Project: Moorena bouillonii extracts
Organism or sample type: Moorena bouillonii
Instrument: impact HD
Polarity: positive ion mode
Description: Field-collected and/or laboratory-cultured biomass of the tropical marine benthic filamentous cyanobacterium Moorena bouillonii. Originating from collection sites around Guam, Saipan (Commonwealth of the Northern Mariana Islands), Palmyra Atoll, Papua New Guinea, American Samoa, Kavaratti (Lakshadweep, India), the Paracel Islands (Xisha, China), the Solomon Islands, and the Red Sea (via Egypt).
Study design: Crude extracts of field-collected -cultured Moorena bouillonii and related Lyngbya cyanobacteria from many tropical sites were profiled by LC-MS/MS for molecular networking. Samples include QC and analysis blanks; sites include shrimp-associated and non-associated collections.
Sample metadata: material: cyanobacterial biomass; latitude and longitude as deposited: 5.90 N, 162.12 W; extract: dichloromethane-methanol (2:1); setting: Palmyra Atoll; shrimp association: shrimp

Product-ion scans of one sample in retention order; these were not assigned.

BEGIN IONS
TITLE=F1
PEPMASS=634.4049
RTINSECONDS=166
634.4041 999
352.1643 542
225.0566 499
210.1311 352
479.2683 248
632.3840 150
226.0602 81
480.2761 71
232.1144 70
353.1682 69
100.0843 51
211.1366 51
250.1261 48
301.1638 47
365.2046 35
182.1380 33
578.3777 33
358.1298 31
156.1173 29
163.0289 29
END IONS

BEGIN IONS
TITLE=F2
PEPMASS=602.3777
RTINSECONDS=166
602.3771 999
262.1281 285
362.1873 103
210.1306 74
263.1304 45
232.1144 23
363.1879 20
489.2878 18
100.0823 18
478.2844 18
211.1344 17
194.1345 13
182.1330 12
182.0986 12
381.2291 9
335.2230 9
348.1718 9
432.2763 9
END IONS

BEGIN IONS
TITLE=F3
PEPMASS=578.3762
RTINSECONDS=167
210.1308 999
532.3702 291
578.3755 269
250.1263 181
537.3506 115
211.1341 93
141.0278 89
533.3757 88
168.0778 87
268.1383 82
395.2441 81
100.0834 74
194.1351 64
198.0937 60
196.0760 42
538.3527 36
228.1422 34
396.2507 30
98.0302 30
END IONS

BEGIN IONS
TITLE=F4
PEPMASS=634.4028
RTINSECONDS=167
634.4028 999
352.1635 454
225.0579 337
210.1303 290
479.2689 265
632.3842 113
480.2708 82
353.1675 68
232.1159 66
226.0629 48
578.3755 48
365.1913 45
301.1649 42
354.1711 38
156.1195 33
211.1309 31
168.0805 30
END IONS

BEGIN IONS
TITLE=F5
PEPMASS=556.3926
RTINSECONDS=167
100.0832 999
228.1423 943
200.1450 931
229.1453 166
201.1497 119
301.1614 82
101.0844 66
553.2444 45
156.1144 42
121.0405 38
125.0760 31
END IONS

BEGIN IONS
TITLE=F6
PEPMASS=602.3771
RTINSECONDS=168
602.3766 999
262.1279 286
362.1859 115
210.1313 56
348.1677 43
263.1310 30
248.1108 28
363.2142 25
489.2869 23
478.2865 21
232.1149 21
545.2180 19
349.1760 15
120.0145 14
432.2785 13
476.2831 12
194.1342 12
475.2766 12
182.0986 11
183.1025 11
100.0819 11
546.3278 10
END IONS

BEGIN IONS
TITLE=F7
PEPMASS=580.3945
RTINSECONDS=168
210.1311 999
578.3757 170
532.3690 142
211.1350 125
250.1270 108
168.0785 80
141.0277 74
395.2432 68
268.1367 66
537.3486 65
100.0828 54
98.0317 48
228.1441 42
533.3704 41
198.0945 36
194.1327 35
580.3911 34
END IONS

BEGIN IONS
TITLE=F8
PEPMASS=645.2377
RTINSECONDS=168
210.1316 999
197.0552 358
643.2396 326
457.1513 316
215.0677 309
439.1412 295
198.0394 264
123.0907 230
225.0522 229
401.1604 210
394.1770 206
429.1554 195
159.0725 188
115.9897 153
645.2380 145
211.1333 130
243.0638 128
458.1540 100
521.2812 99
403.1563 98
294.1184 84
154.0447 74
END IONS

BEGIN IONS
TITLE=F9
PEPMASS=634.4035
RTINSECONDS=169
634.4054 999
225.0557 435
352.1636 383
210.1306 329
479.2681 225
632.3899 106
480.2705 78
232.1157 78
226.0600 64
353.1648 55
211.1329 52
124.9934 34
578.3651 29
262.1308 27
395.2392 27
168.0766 25
END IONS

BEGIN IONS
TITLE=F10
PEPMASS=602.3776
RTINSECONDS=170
602.3772 999
348.1696 217
262.1273 185
248.1111 109
210.1302 98
475.2725 83
362.1855 65
349.1716 43
263.1296 40
545.2121 25
232.1138 23
546.2253 21
211.1330 17
100.0827 17
478.2857 17
249.1128 15
363.2166 15
182.1001 12
527.1968 11
301.1634 10
120.0165 10
194.1350 10
END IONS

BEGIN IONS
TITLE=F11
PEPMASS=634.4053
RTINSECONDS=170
634.4045 999
352.1634 503
225.0569 370
210.1292 337
479.2673 203
232.1122 90
211.1357 83
632.3835 62
480.2682 56
353.1677 55
602.3747 43
262.1289 37
226.0608 33
395.2495 27
END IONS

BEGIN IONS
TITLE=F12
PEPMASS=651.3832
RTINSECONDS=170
651.3829 999
397.1755 373
394.1752 244
648.3837 170
210.1319 152
294.1182 146
524.2778 145
365.1523 125
297.1190 108
619.3566 107
521.2847 98
398.1817 88
649.3902 70
265.0925 45
492.2501 42
232.1161 38
395.1769 37
620.3651 37
279.1064 30
366.1525 30
250.1237 30
298.1176 29
END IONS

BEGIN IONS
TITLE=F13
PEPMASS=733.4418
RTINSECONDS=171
288.1470 999
289.1492 232
168.0804 160
186.0925 112
446.2809 110
695.2349 88
164.0838 72
158.0950 67
306.1599 59
731.4652 51
491.2712 47
300.1678 46
696.2390 40
733.4331 40
333.1939 38
125.0698 31
END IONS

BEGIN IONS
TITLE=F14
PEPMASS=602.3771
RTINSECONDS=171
602.3768 999
348.1692 462
248.1105 205
475.2735 131
210.1308 110
262.1278 109
349.1720 79
476.2762 41
362.1866 35
249.1159 31
211.1328 22
232.1132 15
350.1735 15
263.1309 14
END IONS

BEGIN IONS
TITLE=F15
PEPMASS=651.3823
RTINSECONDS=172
651.3837 999
397.1766 381
394.1763 201
210.1326 199
365.1534 147
524.2839 104
619.3550 104
297.1175 100
648.3897 100
492.2504 85
294.1150 82
398.1809 65
521.2784 51
395.1837 50
211.1314 50
525.2811 46
254.1192 41
649.4276 39
265.0891 30
250.1277 30
232.1163 28
620.3627 25
END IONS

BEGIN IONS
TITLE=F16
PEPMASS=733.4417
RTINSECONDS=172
288.1467 999
289.1508 150
186.0926 135
168.0804 126
333.1893 58
158.0959 52
446.2845 47
300.1722 46
695.2356 45
164.0827 42
306.1565 31
491.2692 31
END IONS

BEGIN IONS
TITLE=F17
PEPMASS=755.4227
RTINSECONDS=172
755.4235 999
712.4030 29
642.3421 28
210.1302 27
622.0261 20
570.3105 19
END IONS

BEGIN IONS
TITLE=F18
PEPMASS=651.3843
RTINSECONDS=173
651.3834 999
397.1773 450
394.1780 295
210.1311 241
365.1500 179
521.2850 179
648.4131 175
294.1187 170
524.2825 167
297.1210 126
649.3862 110
239.0351 107
265.0923 107
254.1221 98
211.1310 92
619.3566 91
100.0843 79
492.2536 68
602.3764 65
232.1201 64
493.2578 64
268.1770 61
END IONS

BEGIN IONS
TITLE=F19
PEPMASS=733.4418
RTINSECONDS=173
288.1475 999
289.1488 198
168.0814 187
333.1938 93
186.0932 88
244.1545 73
695.2316 73
446.2787 66
300.1677 63
306.1551 62
164.0853 45
278.1587 40
644.0197 40
447.2834 38
210.1354 37
602.3777 36
697.2233 35
715.4356 34
100.0839 32
121.0378 30
END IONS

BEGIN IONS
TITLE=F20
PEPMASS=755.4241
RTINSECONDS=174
755.4235 999
210.1291 49
642.3456 48
570.3204 33
END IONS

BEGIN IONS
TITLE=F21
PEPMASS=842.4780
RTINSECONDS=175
156.0798 999
612.3080 753
182.0974 514
213.1429 395
842.4810 361
527.2527 255
613.3161 253
739.4142 244
128.0799 144
589.3007 124
462.2029 120
210.1339 107
100.0821 99
258.1895 97
300.2041 97
715.3701 91
385.2986 87
725.4372 86
198.0375 83
200.0574 82
528.2665 81
357.1676 80
END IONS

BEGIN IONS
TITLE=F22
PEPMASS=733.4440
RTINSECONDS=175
288.1472 999
289.1497 246
168.0806 169
300.1698 102
186.0904 83
306.1578 75
695.2244 69
696.2305 48
278.1571 42
644.0062 41
715.4185 37
622.0147 36
446.2862 33
698.2532 33
158.0947 30
END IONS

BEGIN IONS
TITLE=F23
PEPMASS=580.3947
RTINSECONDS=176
210.1312 999
211.1343 153
196.1144 121
END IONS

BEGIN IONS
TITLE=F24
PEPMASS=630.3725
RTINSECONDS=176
210.1311 999
630.3726 832
211.1343 269
493.2484 167
366.1447 141
352.1631 128
239.0366 84
225.0558 84
376.1649 83
627.3096 64
100.0822 61
183.1366 59
323.1830 52
479.2677 52
182.1333 50
250.1242 44
367.1422 41
324.1885 40
583.3179 40
232.1170 38
488.2676 36
196.0777 36
END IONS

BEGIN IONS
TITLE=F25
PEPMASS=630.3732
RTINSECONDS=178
630.3737 999
210.1312 926
211.1345 350
493.2479 232
366.1443 193
225.0570 179
352.1658 161
239.0366 150
100.0824 126
182.1342 121
376.1624 98
479.2672 95
232.1145 77
406.2566 76
138.1037 76
196.0810 62
156.1160 61
323.1847 57
96.0149 53
627.3061 52
276.1076 46
379.1762 39
END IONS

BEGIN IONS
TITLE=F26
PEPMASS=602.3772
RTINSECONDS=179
602.3773 999
348.1691 560
248.1110 280
475.2751 170
349.1736 108
362.1863 79
210.1315 68
262.1275 58
249.1137 43
476.2779 40
232.1152 20
363.1881 18
488.3067 17
END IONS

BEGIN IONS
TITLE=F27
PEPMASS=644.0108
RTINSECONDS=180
210.1307 999
100.0817 212
239.0396 186
198.0392 167
457.1501 134
154.0448 117
401.1617 115
215.0674 107
211.1349 102
250.1267 102
156.1154 93
644.0086 88
229.1464 82
168.0797 81
377.2449 79
187.0673 77
630.3785 76
243.0629 75
225.0505 63
602.0179 62
376.1682 58
254.1623 57
END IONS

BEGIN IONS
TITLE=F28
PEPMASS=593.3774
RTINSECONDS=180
593.3771 999
210.1313 334
182.1337 136
383.2812 71
100.0849 50
405.2656 43
211.1339 38
384.2820 23
311.1310 18
211.0768 17
83.0152 15
183.1363 14
590.3646 14
323.1875 13
327.2127 12
END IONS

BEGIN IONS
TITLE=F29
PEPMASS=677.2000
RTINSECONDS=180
198.0396 999
439.1423 865
677.2009 837
457.1529 787
215.0680 753
197.0552 689
121.0744 673
641.2236 662
225.0525 603
399.1445 455
435.1197 410
427.1385 381
643.2220 269
157.0553 256
115.9884 237
243.0642 234
440.1439 227
210.1303 213
463.1162 207
437.1210 192
154.0439 171
458.1552 170
END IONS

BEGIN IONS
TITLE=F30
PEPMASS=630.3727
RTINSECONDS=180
630.3723 999
210.1316 865
211.1351 206
225.0568 206
366.1431 197
352.1649 184
479.2683 144
493.2462 123
100.0828 105
324.1918 72
239.0330 67
197.0822 65
380.1919 65
232.1132 60
376.1685 57
350.1480 56
503.2720 51
376.1967 51
377.2004 50
182.1309 48
138.1015 47
250.1260 47
END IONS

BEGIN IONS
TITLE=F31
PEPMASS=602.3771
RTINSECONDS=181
602.3765 999
348.1690 435
248.1106 252
475.2742 160
362.1857 141
349.1724 102
262.1278 90
210.1314 65
476.2762 46
363.1904 38
249.1137 35
232.1143 16
263.1321 16
306.1199 15
488.3041 15
END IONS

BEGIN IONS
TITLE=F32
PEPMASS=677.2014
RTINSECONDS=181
198.0389 999
457.1533 858
215.0668 821
677.1990 805
439.1409 768
121.0742 758
197.0555 656
641.2222 621
225.0517 538
399.1430 461
435.1205 447
427.1397 430
157.0564 323
243.0645 303
643.2197 288
437.1184 276
463.1163 262
115.9896 221
210.1309 221
465.1122 194
642.2301 184
440.1455 179
END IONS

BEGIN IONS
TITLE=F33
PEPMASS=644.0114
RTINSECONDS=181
210.1296 999
254.1584 364
239.0394 337
644.0136 317
395.2470 204
250.1292 187
276.1458 182
156.1149 178
123.0894 162
100.0818 158
130.0606 154
228.1440 152
211.1347 135
401.1639 128
220.1471 127
215.0684 123
242.1241 119
602.0123 118
144.0788 109
168.0794 101
198.0399 97
419.2807 96
END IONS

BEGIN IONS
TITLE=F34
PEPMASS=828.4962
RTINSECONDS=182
571.2943 999
444.1891 824
258.1930 731
156.0798 717
385.2992 545
213.1425 423
359.1337 422
182.0975 401
828.5008 350
572.2985 337
104.0422 283
470.3556 266
445.1925 262
598.3295 217
137.1076 202
128.0806 195
725.4317 188
810.4888 184
513.2759 172
580.3235 154
259.1953 137
331.1380 121
END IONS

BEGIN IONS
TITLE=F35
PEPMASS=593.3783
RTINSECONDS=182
593.3757 999
210.1314 415
182.1341 100
100.0833 87
383.2849 86
405.2589 55
96.0139 32
384.2872 31
183.1364 28
212.1413 23
174.1258 22
196.0815 22
591.3604 21
END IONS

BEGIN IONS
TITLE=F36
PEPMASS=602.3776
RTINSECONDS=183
602.3776 999
348.1690 368
362.1854 268
248.1108 183
475.2740 173
262.1281 150
349.1729 69
363.1899 61
476.2768 43
210.1319 43
249.1147 25
488.3052 19
232.1142 17
263.1319 16
306.1195 15
489.2907 13
END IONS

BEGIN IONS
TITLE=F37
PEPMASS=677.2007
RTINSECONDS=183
198.0400 999
457.1530 789
215.0679 767
677.1996 750
197.0551 748
439.1408 739
121.0744 679
641.2239 508
225.0531 501
399.1442 447
435.1202 380
243.0644 339
157.0566 299
427.1398 293
463.1166 235
643.2189 234
437.1187 232
440.1457 227
115.9895 193
210.1309 189
642.2252 174
185.0551 170
END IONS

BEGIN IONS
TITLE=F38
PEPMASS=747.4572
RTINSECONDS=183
288.1471 999
289.1511 225
186.0927 175
300.1682 127
168.0805 126
460.2972 102
164.0852 82
158.0946 76
491.2706 72
347.2077 65
729.4454 53
306.1583 52
747.4583 51
278.1622 31
139.0887 30
END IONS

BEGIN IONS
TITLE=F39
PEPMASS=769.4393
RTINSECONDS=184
769.4390 999
656.3553 38
584.3291 20
657.3575 18
725.4093 15
726.4183 10
766.4289 7
612.3241 6
210.1295 5
658.3555 5
END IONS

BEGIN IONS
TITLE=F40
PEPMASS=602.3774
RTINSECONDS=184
602.3773 999
362.1858 329
348.1692 206
475.2736 190
262.1269 184
248.1108 115
363.1886 69
476.2769 50
349.1718 36
263.1310 31
210.1303 30
488.3079 18
489.2934 16
196.1151 13
249.1133 13
183.0441 11
364.1890 10
END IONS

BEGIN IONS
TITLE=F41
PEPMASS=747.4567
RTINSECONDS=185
288.1473 999
289.1503 195
186.0929 163
168.0802 145
300.1695 113
460.2971 84
158.0948 77
491.2718 69
747.4569 58
164.0854 58
306.1594 53
729.4455 49
347.2084 46
278.1615 31
461.3014 30
END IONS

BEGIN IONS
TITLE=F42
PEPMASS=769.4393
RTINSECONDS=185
769.4387 999
656.3540 42
725.4113 26
584.3300 19
657.3557 17
726.4108 10
612.3203 7
585.3359 6
393.1945 6
END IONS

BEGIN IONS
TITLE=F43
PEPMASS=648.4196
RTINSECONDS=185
648.4202 999
254.1608 319
250.1275 208
395.2435 167
130.0607 159
276.1430 139
168.0780 123
268.1376 115
141.0281 72
255.1642 71
548.3650 67
196.0754 53
396.2461 42
251.1288 31
228.1444 30
210.1311 27
268.1784 26
269.1429 24
549.3644 23
178.0631 21
397.1751 21
131.0640 18
END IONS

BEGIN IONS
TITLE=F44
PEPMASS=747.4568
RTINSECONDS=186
288.1470 999
289.1508 201
186.0929 189
168.0802 129
300.1693 123
158.0953 81
491.2716 79
460.2968 73
164.0852 66
306.1584 55
747.4553 53
729.4467 43
347.2087 39
278.1621 34
END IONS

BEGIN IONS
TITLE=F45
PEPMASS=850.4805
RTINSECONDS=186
850.4806 999
593.2772 101
484.1848 50
696.3411 36
594.2797 35
611.2879 27
466.1736 16
697.3452 15
485.1888 13
595.2798 12
612.2888 11
412.1600 10
444.1908 9
537.2513 6
399.1291 6
571.2938 6
747.4217 6
698.3478 5
486.1851 5
END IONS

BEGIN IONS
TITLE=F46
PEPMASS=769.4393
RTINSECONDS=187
769.4390 999
656.3533 41
725.4134 22
584.3300 18
657.3551 13
726.4160 10
612.3239 7
393.1985 6
585.3310 6
393.7002 6
END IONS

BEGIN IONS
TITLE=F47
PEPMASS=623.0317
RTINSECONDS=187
623.0314 999
540.0040 842
477.9856 327
558.0148 278
475.9899 177
393.9638 170
455.9831 158
415.9663 119
413.9707 118
541.0063 90
331.9439 89
351.9507 71
289.9304 55
457.9779 54
END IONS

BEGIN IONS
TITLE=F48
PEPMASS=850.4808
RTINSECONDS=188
850.4802 999
593.2770 99
484.1841 50
594.2797 36
696.3431 34
611.2869 27
697.3461 15
466.1744 13
485.1889 12
612.2917 11
444.1906 10
412.1608 10
595.2773 10
399.1296 9
571.2931 6
537.2510 6
698.3427 5
END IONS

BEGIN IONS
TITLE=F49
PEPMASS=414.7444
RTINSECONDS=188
100.0828 999
182.0430 771
331.1371 570
104.0418 494
359.1330 489
137.1077 356
121.0381 317
258.1924 231
182.0972 168
332.1403 128
385.2984 121
360.1363 110
150.0679 98
343.2495 92
154.0458 91
126.9951 88
135.0555 73
231.1527 66
264.1088 65
101.0857 65
183.0460 64
98.9970 61
END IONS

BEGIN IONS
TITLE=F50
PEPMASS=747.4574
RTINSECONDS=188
288.1469 999
289.1511 184
186.0928 158
168.0806 126
300.1688 117
460.2965 96
158.0950 80
491.2714 69
164.0849 56
747.4546 53
306.1578 47
347.2083 46
729.4456 43
278.1623 40
745.4732 31
END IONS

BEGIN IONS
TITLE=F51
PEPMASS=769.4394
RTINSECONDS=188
769.4388 999
656.3544 47
725.4102 27
584.3294 21
726.4157 11
657.3568 11
585.3356 6
713.4591 5
END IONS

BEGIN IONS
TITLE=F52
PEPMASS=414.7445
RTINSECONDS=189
100.0828 999
182.0430 761
331.1377 589
359.1337 522
104.0420 521
137.1077 408
121.0380 297
258.1919 268
182.0972 164
385.2995 157
360.1353 121
332.1414 121
150.0676 118
126.9955 107
343.2497 94
154.0452 84
183.0459 84
264.1086 82
101.0861 78
135.0555 77
189.1044 68
231.1548 67
END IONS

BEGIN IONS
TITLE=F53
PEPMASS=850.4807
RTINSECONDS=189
850.4805 999
593.2764 101
484.1844 51
594.2798 36
696.3418 34
611.2877 31
466.1729 14
697.3450 14
444.1885 13
485.1874 13
412.1613 11
595.2803 10
612.2902 9
399.1275 9
571.2947 6
537.2495 5
359.1350 5
END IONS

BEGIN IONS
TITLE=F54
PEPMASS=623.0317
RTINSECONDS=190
623.0316 999
540.0036 920
477.9857 336
558.0146 293
393.9637 200
475.9902 188
455.9830 152
415.9662 123
413.9699 112
331.9437 110
541.0053 94
351.9509 76
457.9787 61
289.9303 50
353.9462 45
290.9151 40
395.9595 38
373.9570 37
END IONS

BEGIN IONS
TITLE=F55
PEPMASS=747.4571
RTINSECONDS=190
288.1470 999
186.0927 190
289.1503 173
300.1689 118
168.0805 107
460.2965 94
158.0955 75
164.0851 75
491.2711 69
747.4554 55
306.1581 55
729.4467 49
347.2079 45
278.1631 38
745.4742 33
END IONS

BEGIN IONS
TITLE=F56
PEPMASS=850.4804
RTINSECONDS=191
850.4805 999
593.2767 100
484.1843 54
696.3419 39
594.2780 34
611.2874 31
697.3469 16
466.1741 15
485.1876 13
444.1913 12
412.1606 12
612.2910 10
595.2781 10
399.1296 9
571.2922 8
537.2498 6
359.1353 5
END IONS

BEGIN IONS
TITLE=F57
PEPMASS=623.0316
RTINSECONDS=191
623.0313 999
540.0037 838
477.9856 323
558.0143 273
475.9896 180
393.9631 170
455.9830 166
413.9703 105
415.9650 101
331.9441 98
541.0073 88
351.9520 69
289.9312 61
457.9783 53
END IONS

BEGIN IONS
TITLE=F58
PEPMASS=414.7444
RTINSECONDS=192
100.0827 999
182.0432 715
331.1377 531
104.0418 471
359.1336 407
137.1078 372
121.0383 299
258.1924 212
182.0975 138
126.9952 128
332.1416 116
385.2981 116
150.0680 115
360.1373 109
154.0457 103
183.0473 86
101.0860 72
98.9969 68
343.2501 66
135.0558 66
276.0926 62
155.1200 53
END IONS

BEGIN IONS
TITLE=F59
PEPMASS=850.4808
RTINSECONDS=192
850.4810 999
593.2773 106
484.1844 56
696.3428 38
594.2805 36
611.2875 28
697.3448 17
466.1731 16
485.1880 14
412.1604 13
444.1912 13
595.2805 11
612.2903 10
537.2507 7
399.1290 7
571.2921 6
END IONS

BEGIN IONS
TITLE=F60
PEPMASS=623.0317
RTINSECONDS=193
623.0320 999
540.0042 886
477.9855 310
558.0153 260
475.9898 194
393.9631 180
455.9832 171
413.9709 112
415.9668 110
541.0059 92
331.9435 88
351.9514 65
289.9314 57
457.9787 56
353.9464 41
478.9849 36
END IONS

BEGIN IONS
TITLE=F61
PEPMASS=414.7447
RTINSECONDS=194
100.0828 999
182.0433 762
331.1375 550
104.0419 513
359.1336 432
137.1080 399
121.0381 297
258.1917 242
182.0975 150
126.9957 121
332.1406 121
154.0452 111
385.2989 108
150.0681 103
360.1376 95
183.0462 91
343.2503 71
101.0860 70
135.0558 68
155.1201 62
189.1033 62
98.9970 61
END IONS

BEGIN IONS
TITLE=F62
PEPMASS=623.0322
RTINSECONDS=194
623.0316 999
540.0040 813
477.9851 324
558.0151 266
475.9894 176
393.9636 169
455.9830 154
413.9704 125
415.9662 108
541.0070 91
331.9434 85
351.9513 77
457.9790 51
289.9317 41
353.9470 40
373.9565 38
END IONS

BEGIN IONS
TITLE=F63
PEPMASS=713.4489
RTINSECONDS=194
713.4486 999
459.2416 222
359.1856 216
460.2455 78
586.3440 76
210.1306 49
360.1880 45
587.3489 24
262.1265 17
461.2527 16
303.1209 14
211.1355 13
361.1909 10
100.0832 9
403.1838 8
280.1016 7
228.1432 7
599.3759 7
END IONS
